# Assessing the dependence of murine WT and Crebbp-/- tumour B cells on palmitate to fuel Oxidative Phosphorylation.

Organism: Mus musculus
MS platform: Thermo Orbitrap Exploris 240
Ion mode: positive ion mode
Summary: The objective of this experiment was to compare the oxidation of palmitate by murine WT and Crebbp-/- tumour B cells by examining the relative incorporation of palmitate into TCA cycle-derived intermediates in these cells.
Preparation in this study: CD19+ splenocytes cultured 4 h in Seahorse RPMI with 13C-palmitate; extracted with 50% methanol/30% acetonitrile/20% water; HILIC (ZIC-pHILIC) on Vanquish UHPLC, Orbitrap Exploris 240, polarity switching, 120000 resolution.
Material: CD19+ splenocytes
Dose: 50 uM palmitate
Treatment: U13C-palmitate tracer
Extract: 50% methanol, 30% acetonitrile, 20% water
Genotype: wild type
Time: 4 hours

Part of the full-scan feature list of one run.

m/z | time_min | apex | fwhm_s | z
247.983 | 18.24 | 4.4e4 | 58 | -
102.055 | 18.25 | 3.6e5 | 15 | 1
212.136 | 18.25 | 7.2e4 | 11 | -
180.087 | 18.25 | 6.0e4 | 27 | -
100.074 | 18.27 | 5.9e4 | 23 | -
406.203 | 18.27 | 5.6e4 | 48 | -
212.089 | 18.29 | 4.5e5 | 28 | -
174.001 | 18.29 | 7.6e4 | 135 | -
84.044 | 18.30 | 7.6e4 | 129 | -
212.114 | 18.30 | 5.8e4 | 9 | -
194.118 | 18.32 | 9.9e5 | 7 | -
112.087 | 18.34 | 8.5e5 | 12 | -
462.147 | 18.34 | 8.4e4 | 105 | -
197.017 | 18.35 | 1.3e5 | 164 | -
120.972 | 18.37 | 5.7e4 | 167 | -
450.011 | 18.37 | 4.9e4 | 97 | -
97.991 | 18.39 | 2.9e5 | 9 | -
407.193 | 18.39 | 5.8e4 | 27 | -
239.139 | 18.40 | 7.1e5 | 6 | -
118.086 | 18.40 | 5.9e5 | 26 | -
212.138 | 18.40 | 7.1e4 | 16 | -
212.109 | 18.42 | 7.7e4 | 24 | -
257.968 | 18.42 | 4.7e4 | 103 | -
102.055 | 18.45 | 3.2e5 | 6 | -
346.982 | 18.47 | 5.8e4 | 93 | -
175.133 | 18.47 | 5.5e4 | 15 | -
212.090 | 18.49 | 4.1e5 | 15 | -
97.991 | 18.50 | 3.2e5 | 16 | -
98.071 | 18.52 | 1.1e5 | 5 | -
144.066 | 18.53 | 7.1e4 | 233 | -
242.158 | 18.55 | 5.0e4 | 179 | -
172.097 | 18.57 | 4.7e4 | 178 | -
141.051 | 18.57 | 4.1e4 | 68 | -
194.118 | 18.60 | 9.3e5 | 10 | -
96.957 | 18.60 | 1.3e5 | 187 | -
175.133 | 18.62 | 5.3e4 | 20 | -
124.041 | 18.62 | 4.5e4 | 58 | -
274.994 | 18.63 | 6.8e4 | 170 | -
112.087 | 18.67 | 6.8e5 | 6 | -
118.086 | 18.67 | 4.7e5 | 12 | -
219.971 | 18.68 | 5.2e4 | 140 | -
212.101 | 18.72 | 4.0e5 | 38 | -
97.991 | 18.75 | 3.5e5 | 14 | -
155.990 | 18.75 | 4.5e4 | 145 | -
194.118 | 18.78 | 8.5e5 | 7 | -
102.055 | 18.80 | 3.7e5 | 13 | -
212.109 | 18.82 | 7.5e4 | 21 | -
212.103 | 18.85 | 3.2e5 | 4 | -
275.091 | 18.85 | 1.1e5 | 111 | -
125.038 | 18.90 | 5.5e4 | 68 | -
280.121 | 18.95 | 1.1e5 | 27 | -
102.055 | 18.97 | 3.8e5 | 10 | -
197.008 | 18.98 | 4.7e4 | 33 | -
291.069 | 19.03 | 1.3e5 | 151 | -
122.006 | 19.03 | 9.0e4 | 194 | -
220.920 | 19.03 | 5.3e4 | 63 | -
102.055 | 19.05 | 3.5e5 | 13 | -
290.035 | 19.05 | 1.4e5 | 167 | -
212.104 | 19.05 | 1.3e5 | 23 | -
356.006 | 19.05 | 9.0e4 | 72 | -
125.071 | 19.05 | 7.1e4 | 88 | -
212.108 | 19.06 | 6.7e4 | 11 | -
123.055 | 19.06 | 6.6e4 | 272 | -
112.076 | 19.06 | 4.1e4 | 11 | -
212.088 | 19.08 | 4.2e5 | 36 | -
439.382 | 19.08 | 4.6e4 | 8 | -
656.253 | 19.10 | 8.5e4 | 11 | -
126.055 | 19.10 | 6.9e4 | 30 | -
512.235 | 19.10 | 5.6e4 | 12 | -
252.049 | 19.10 | 5.1e4 | 13 | -
212.102 | 19.11 | 3.7e5 | 14 | -
502.728 | 19.11 | 6.9e4 | 11 | -
166.086 | 19.11 | 4.2e4 | 26 | -
194.118 | 19.13 | 9.6e5 | 31 | -
128.082 | 19.13 | 1.2e5 | 34 | -
274.057 | 19.13 | 1.1e5 | 123 | -
616.288 | 19.13 | 8.5e4 | 14 | -
85.076 | 19.13 | 8.3e4 | 9 | -
212.106 | 19.13 | 8.0e4 | 20 | -
251.201 | 19.13 | 7.1e4 | 17 | -
251.054 | 19.13 | 5.7e4 | 26 | -
126.103 | 19.13 | 5.5e4 | 7 | -
175.133 | 19.13 | 4.9e4 | 50 | -
284.197 | 19.15 | 6.3e4 | 22 | -
212.109 | 19.15 | 5.0e4 | 21 | -
445.165 | 19.16 | 7.6e5 | 19 | 1
177.055 | 19.16 | 5.7e4 | 19 | -
296.052 | 19.18 | 1.1e5 | 22 | -
201.112 | 19.18 | 4.2e4 | 14 | -
212.090 | 19.19 | 3.8e5 | 12 | -
212.082 | 19.19 | 7.9e4 | 19 | -
114.066 | 19.19 | 4.7e4 | 10 | -
287.222 | 19.19 | 4.7e4 | 16 | -
353.207 | 19.21 | 3.0e5 | 20 | 1
241.216 | 19.21 | 1.9e5 | 20 | -
316.188 | 19.21 | 1.7e5 | 17 | -
526.432 | 19.21 | 1.1e5 | 19 | -
339.621 | 19.21 | 1.0e5 | 25 | -
330.218 | 19.21 | 9.8e4 | 17 | -
423.249 | 19.21 | 9.5e4 | 18 | -
257.165 | 19.21 | 8.6e4 | 16 | -
229.180 | 19.21 | 8.0e4 | 23 | -
482.363 | 19.21 | 7.8e4 | 12 | -
225.185 | 19.21 | 7.2e4 | 21 | -
293.222 | 19.21 | 6.9e4 | 17 | -
272.222 | 19.21 | 6.5e4 | 17 | -
279.232 | 19.21 | 6.3e4 | 15 | -
421.234 | 19.21 | 6.2e4 | 20 | -
492.324 | 19.21 | 5.9e4 | 18 | -
243.196 | 19.21 | 5.5e4 | 21 | -
168.946 | 19.21 | 5.4e4 | 22 | -
227.128 | 19.21 | 5.1e4 | 20 | -
209.069 | 19.21 | 4.6e4 | 32 | -
340.029 | 19.21 | 4.5e4 | 19 | -
327.008 | 19.22 | 7.8e5 | 17 | 1
365.207 | 19.22 | 5.7e5 | 22 | 1
391.284 | 19.22 | 5.3e5 | 19 | -
279.159 | 19.22 | 3.6e5 | 18 | 1
406.222 | 19.22 | 2.4e5 | 19 | -
331.002 | 19.22 | 2.3e5 | 17 | -
343.154 | 19.22 | 2.2e5 | 18 | 1
350.327 | 19.22 | 2.2e5 | 19 | -
163.075 | 19.22 | 2.1e5 | 18 | -
269.248 | 19.22 | 2.0e5 | 19 | 1
255.232 | 19.22 | 2.0e5 | 18 | -
370.234 | 19.22 | 2.0e5 | 20 | 1
256.227 | 19.22 | 1.9e5 | 18 | -
211.169 | 19.22 | 1.8e5 | 19 | -
328.202 | 19.22 | 1.7e5 | 19 | -
482.405 | 19.22 | 1.7e5 | 20 | -
315.123 | 19.22 | 1.6e5 | 19 | -
214.180 | 19.22 | 1.6e5 | 20 | -
275.175 | 19.22 | 1.6e5 | 17 | -
193.095 | 19.22 | 1.5e5 | 215 | -
278.212 | 19.22 | 1.5e5 | 18 | -
360.181 | 19.22 | 1.5e5 | 19 | -
227.200 | 19.22 | 1.4e5 | 19 | -
283.263 | 19.22 | 1.4e5 | 17 | -
408.368 | 19.22 | 1.4e5 | 20 | -
261.160 | 19.22 | 1.3e5 | 21 | -
256.059 | 19.22 | 1.3e5 | 29 | -
236.201 | 19.22 | 1.3e5 | 17 | -
313.191 | 19.22 | 1.3e5 | 20 | -
193.159 | 19.22 | 1.3e5 | 16 | -
424.363 | 19.22 | 1.2e5 | 17 | -
570.458 | 19.22 | 1.2e5 | 19 | -
297.279 | 19.22 | 1.1e5 | 19 | -
380.337 | 19.22 | 1.1e5 | 20 | -
496.421 | 19.22 | 1.1e5 | 20 | 1
284.295 | 19.22 | 1.1e5 | 18 | -
243.207 | 19.22 | 1.1e5 | 19 | -
413.266 | 19.22 | 1.0e5 | 14 | -
283.227 | 19.22 | 1.0e5 | 10 | -
314.269 | 19.22 | 9.7e4 | 21 | -
286.238 | 19.22 | 9.6e4 | 20 | -
288.253 | 19.22 | 9.5e4 | 18 | -
272.258 | 19.22 | 8.8e4 | 16 | -
306.300 | 19.22 | 8.7e4 | 18 | -
468.390 | 19.22 | 8.3e4 | 19 | -
237.185 | 19.22 | 8.3e4 | 19 | -
336.311 | 19.22 | 8.3e4 | 12 | -
300.290 | 19.22 | 7.9e4 | 18 | -
265.216 | 19.22 | 7.8e4 | 12 | -
290.269 | 19.22 | 7.8e4 | 16 | -
271.227 | 19.22 | 7.1e4 | 25 | -
161.096 | 19.22 | 7.0e4 | 17 | -
222.149 | 19.22 | 6.9e4 | 19 | -
289.274 | 19.22 | 6.8e4 | 17 | -
512.416 | 19.22 | 6.7e4 | 18 | -
253.216 | 19.22 | 6.7e4 | 20 | -
308.197 | 19.22 | 6.5e4 | 25 | -
216.196 | 19.22 | 6.5e4 | 19 | -
283.165 | 19.22 | 6.4e4 | 22 | -
311.258 | 19.22 | 6.2e4 | 20 | -
294.206 | 19.22 | 6.1e4 | 18 | -
389.112 | 19.22 | 6.0e4 | 20 | -
277.155 | 19.22 | 5.6e4 | 22 | -
658.510 | 19.22 | 5.6e4 | 18 | -
613.181 | 19.22 | 5.5e4 | 26 | -
358.163 | 19.22 | 5.1e4 | 17 | -
339.326 | 19.22 | 5.0e4 | 17 | -
293.248 | 19.22 | 4.8e4 | 17 | -
309.279 | 19.22 | 4.7e4 | 14 | -
182.118 | 19.22 | 4.5e4 | 12 | -
480.157 | 19.22 | 4.4e4 | 17 | -
173.117 | 19.22 | 4.2e4 | 9 | -
336.326 | 19.24 | 3.3e5 | 17 | 1
401.248 | 19.24 | 3.3e5 | 22 | 1
425.363 | 19.24 | 2.8e5 | 20 | 1
419.316 | 19.24 | 2.7e5 | 18 | 1
316.285 | 19.24 | 2.6e5 | 19 | 1
250.178 | 19.24 | 2.3e5 | 14 | -
297.160 | 19.24 | 2.1e5 | 20 | 1
332.149 | 19.24 | 2.0e5 | 20 | -
220.133 | 19.24 | 1.8e5 | 20 | -
331.202 | 19.24 | 1.7e5 | 19 | -
199.169 | 19.24 | 1.5e5 | 18 | -
298.274 | 19.24 | 1.5e5 | 18 | -
297.242 | 19.24 | 1.4e5 | 19 | -
352.321 | 19.24 | 1.4e5 | 18 | -
